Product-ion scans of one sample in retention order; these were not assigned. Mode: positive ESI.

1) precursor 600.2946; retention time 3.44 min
strong (>30%): 226.079 243.107 243.124 244.092 244.127 358.132 471.214
medium (5-30%): 132.076 356.215 390.175

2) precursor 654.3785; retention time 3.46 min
strong (>30%): 427.254
medium (5-30%): 197.128 200.137 211.140 213.156 244.129 245.109 310.209 330.197 428.255

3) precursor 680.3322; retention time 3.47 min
strong (>30%): 230.111
medium (5-30%): 129.100 189.119 215.138 243.131 244.137 329.182 356.215 427.292 455.284

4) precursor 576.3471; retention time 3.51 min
strong (>30%): 173.124 183.147 201.120 211.143 223.153 251.147
medium (5-30%): 136.072 244.122 300.191 326.204

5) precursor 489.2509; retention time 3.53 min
strong (>30%): 229.152 263.137
medium (5-30%): 136.076 140.069 185.088 203.101 217.083 231.097 235.142 245.075

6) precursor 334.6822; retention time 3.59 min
strong (>30%): 184.106 201.123 212.101 229.153
medium (5-30%): 86.095 141.099 156.101 167.080 195.074 309.147

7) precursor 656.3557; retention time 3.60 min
strong (>30%): 243.170 427.252
medium (5-30%): 136.075 215.133 229.150 245.113 292.131 421.169 428.248 582.339

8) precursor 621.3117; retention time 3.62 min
strong (>30%): 245.074 263.138
medium (5-30%): 120.079 186.074 217.077 242.146 264.140 400.190 495.269 621.307

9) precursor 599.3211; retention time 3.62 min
strong (>30%): 173.089 185.162 213.158 219.130 342.200
medium (5-30%): 216.092 429.229 437.237 541.209 551.273

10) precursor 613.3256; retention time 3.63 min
strong (>30%): 185.164 217.115
medium (5-30%): 120.077 183.145 184.105 212.140 213.156 215.134 229.152 286.142

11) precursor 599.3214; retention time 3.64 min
strong (>30%): 185.164 213.158
medium (5-30%): 86.094 173.093 216.094 219.134 324.148 429.239 524.278 551.281

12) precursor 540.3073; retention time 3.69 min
strong (>30%): 200.138 215.137
medium (5-30%): 199.110 201.136 216.143 228.133 229.139 316.184 391.234 537.300

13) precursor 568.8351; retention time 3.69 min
strong (>30%): 230.112
medium (5-30%): 136.071 169.134 215.136 217.119 231.096 244.125 245.129 329.180 439.723

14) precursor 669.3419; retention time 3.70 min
strong (>30%): 201.122 229.154 441.233
medium (5-30%): 185.090 213.086 214.087 229.116 230.157 341.180 427.251

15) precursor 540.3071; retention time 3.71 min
strong (>30%): 200.138 215.136
medium (5-30%): 183.109 216.140 228.134 308.194 316.181 391.229 427.245 537.294

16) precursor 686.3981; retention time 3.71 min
strong (>30%): 686.400
medium (5-30%): 120.080 213.118 217.117 229.158 244.131 268.174 441.220 573.310 669.378

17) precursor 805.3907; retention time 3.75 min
strong (>30%): 428.209 527.285 528.279 805.382
medium (5-30%): 214.083 244.127 279.118 280.112 377.177 430.222

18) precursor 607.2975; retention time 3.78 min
strong (>30%): 129.100 136.074 148.060 185.163 213.158 215.134 256.175 263.135 292.165 373.225

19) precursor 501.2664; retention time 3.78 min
strong (>30%): 215.138
medium (5-30%): 127.086 136.074 155.080 169.132 181.096 197.126 272.160 292.130 421.172

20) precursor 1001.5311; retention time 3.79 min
strong (>30%): 415.215 581.363 617.291 730.378 1001.534
medium (5-30%): 416.220 421.172 582.365 731.375 787.391

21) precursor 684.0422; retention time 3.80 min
strong (>30%): 217.117
medium (5-30%): 183.147 185.158 213.159 244.127 318.163 327.200 415.220
weak (<5%): 104.054 155.082

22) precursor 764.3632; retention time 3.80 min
strong (>30%): 183.148 211.145 415.234 416.236
medium (5-30%): 244.134 263.135 306.106 350.138 417.246 562.271

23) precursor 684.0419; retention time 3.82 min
strong (>30%): 217.117
medium (5-30%): 185.163 213.157 218.118 318.165 327.203
weak (<5%): 243.166 312.190 454.265

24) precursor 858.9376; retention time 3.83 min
strong (>30%): 647.249 858.943
medium (5-30%): 148.060 201.085 277.099 292.166 348.135 475.223 648.248 746.324

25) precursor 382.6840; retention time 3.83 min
strong (>30%): 188.070
medium (5-30%): 130.064 146.057 159.090 183.149 185.085 205.095 288.099 332.126 350.132

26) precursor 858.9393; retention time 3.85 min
strong (>30%): 647.250 858.942
medium (5-30%): 86.097 244.131 277.105 292.163 391.232 500.206 648.254 746.309

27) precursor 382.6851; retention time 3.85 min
strong (>30%): 159.090 188.068
medium (5-30%): 132.078 144.076 146.057 187.089 205.095 259.075 268.130 332.131

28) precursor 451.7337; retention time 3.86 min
strong (>30%): 120.079 212.101 229.152 350.133
medium (5-30%): 86.095 167.078 235.105 309.148 332.122 435.218

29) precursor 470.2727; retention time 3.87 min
strong (>30%): 229.153
medium (5-30%): 120.079 155.081 230.155 410.251 467.270

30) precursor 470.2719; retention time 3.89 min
strong (>30%): 229.153
medium (5-30%): 127.088 155.079 183.149 201.123 229.120 230.159 410.251
weak (<5%): 183.107

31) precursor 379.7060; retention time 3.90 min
strong (>30%): 183.110 199.105 217.132 227.101 245.127
medium (5-30%): 143.115 169.095 229.116 268.159 344.185

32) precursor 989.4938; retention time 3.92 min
strong (>30%): 440.249
medium (5-30%): 212.103 229.152 441.252 550.248 761.346 989.492
weak (<5%): 230.156 437.160 442.251

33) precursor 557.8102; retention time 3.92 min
strong (>30%): 215.138 272.158
medium (5-30%): 132.099 155.082 216.141 244.133 249.157 310.208 311.212 415.216

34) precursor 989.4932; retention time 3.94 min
strong (>30%): 440.250
medium (5-30%): 212.101 229.152 437.165 441.251 550.242 761.346 989.493
weak (<5%): 522.260 532.237

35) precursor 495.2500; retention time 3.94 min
strong (>30%): 207.111 212.102 229.154
medium (5-30%): 120.078 184.106 208.115 230.155 235.110 437.164 440.255

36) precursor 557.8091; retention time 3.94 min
strong (>30%): 215.137 272.160
medium (5-30%): 101.069 127.088 155.080 169.134 226.155 249.156 405.216 534.255

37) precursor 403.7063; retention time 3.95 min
strong (>30%): 120.079 169.094 217.132 219.144 245.112 247.142
medium (5-30%): 141.097 246.115 300.166 318.177

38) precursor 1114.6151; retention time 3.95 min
strong (>30%): 581.360 1114.613
medium (5-30%): 405.220 530.291 582.371 710.415 843.473 844.468 900.479 1107.438

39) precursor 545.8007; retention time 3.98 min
strong (>30%): 217.131 326.166
medium (5-30%): 120.080 143.117 171.111 204.133 227.097 231.170 245.125 351.197

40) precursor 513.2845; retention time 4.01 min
strong (>30%): 245.114
medium (5-30%): 120.079 171.150 199.145 227.103 246.115 342.189 427.264 455.263 486.276

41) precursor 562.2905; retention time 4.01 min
strong (>30%): 263.138
medium (5-30%): 120.079 129.102 136.076 229.111 264.142 266.108 341.186 373.215 536.268

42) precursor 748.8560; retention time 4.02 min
strong (>30%): 263.137
medium (5-30%): 166.052 196.055 213.118 215.138 238.124 259.069 264.138 277.084 521.204

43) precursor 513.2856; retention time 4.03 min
strong (>30%): 245.112
medium (5-30%): 171.147 199.141 217.130 246.114 342.180 427.263 455.265 456.266 472.289

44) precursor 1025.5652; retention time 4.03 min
strong (>30%): 781.472 827.432 828.440 1025.565
medium (5-30%): 373.171 583.325 653.399 730.379 782.467 829.437

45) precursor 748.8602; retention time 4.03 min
strong (>30%): 263.136
medium (5-30%): 196.062 213.121 245.124 259.070 264.140 277.081 278.081 392.177
weak (<5%): 217.124

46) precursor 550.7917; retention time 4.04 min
strong (>30%): 230.111
medium (5-30%): 136.074 217.132 231.114 235.140 252.135 337.227 338.219 360.189 365.215

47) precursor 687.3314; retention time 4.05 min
strong (>30%): 229.153 440.247
medium (5-30%): 212.100 213.122 217.079 230.155 288.114 343.190
weak (<5%): 441.244 647.290

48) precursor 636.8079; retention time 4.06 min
strong (>30%): 229.152 440.247
medium (5-30%): 120.081 212.102 230.157 371.152 441.251 534.220
weak (<5%): 326.164 491.218

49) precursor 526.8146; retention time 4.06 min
strong (>30%): 187.107 229.153
medium (5-30%): 171.112 171.149 183.147 199.143 215.103 230.158 425.205 494.243

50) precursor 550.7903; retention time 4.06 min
strong (>30%): 230.112
medium (5-30%): 136.076 213.085 215.138 217.131 235.144 245.133 337.220 365.215 366.219

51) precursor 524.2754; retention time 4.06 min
strong (>30%): 187.107 229.153
medium (5-30%): 171.150 199.142 215.100 230.155 245.109 425.204

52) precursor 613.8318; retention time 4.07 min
strong (>30%): 173.126 201.122 300.190 520.287
medium (5-30%): 136.076 202.125 229.153 255.167 263.140 521.281

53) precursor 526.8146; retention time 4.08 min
strong (>30%): 229.152
medium (5-30%): 187.106 230.156
weak (<5%): 86.095 171.109 183.148 441.759 526.814

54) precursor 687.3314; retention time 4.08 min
strong (>30%): 229.152
medium (5-30%): 212.101 213.123 217.080 230.156 288.116 440.247 441.254 619.274
weak (<5%): 534.216

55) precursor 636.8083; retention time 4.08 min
strong (>30%): 229.153
medium (5-30%): 159.073 212.101 230.156 440.246 441.249 534.209
weak (<5%): 284.124 309.144 343.193

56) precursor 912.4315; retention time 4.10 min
strong (>30%): 229.156 440.252 737.311
medium (5-30%): 230.155 441.247 450.196 551.242 553.347 738.323 755.399

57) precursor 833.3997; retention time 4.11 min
strong (>30%): 229.152 440.245
medium (5-30%): 212.101 230.153 341.185 343.195 441.246 553.343 579.240 755.395

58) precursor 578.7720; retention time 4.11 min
strong (>30%): 279.132
medium (5-30%): 185.159 213.158 229.151 230.160 233.128 263.137 280.139 357.152 539.252

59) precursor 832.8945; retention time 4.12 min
strong (>30%): 229.153 440.250
medium (5-30%): 212.101 230.155 343.193 441.255 579.245 755.389
weak (<5%): 292.130 358.194

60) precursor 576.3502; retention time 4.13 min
strong (>30%): 185.164 213.158 229.153 279.132
medium (5-30%): 86.096 116.075 136.076 186.170 230.160 576.355

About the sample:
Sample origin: Mus musculus
Acquired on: maXis
Preparation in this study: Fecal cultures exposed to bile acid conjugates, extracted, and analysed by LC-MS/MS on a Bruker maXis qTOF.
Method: LC-MS maXis
Material: fecal culture
Treatment: Leu-conjugated bile acid
Dose: 50 uM
Data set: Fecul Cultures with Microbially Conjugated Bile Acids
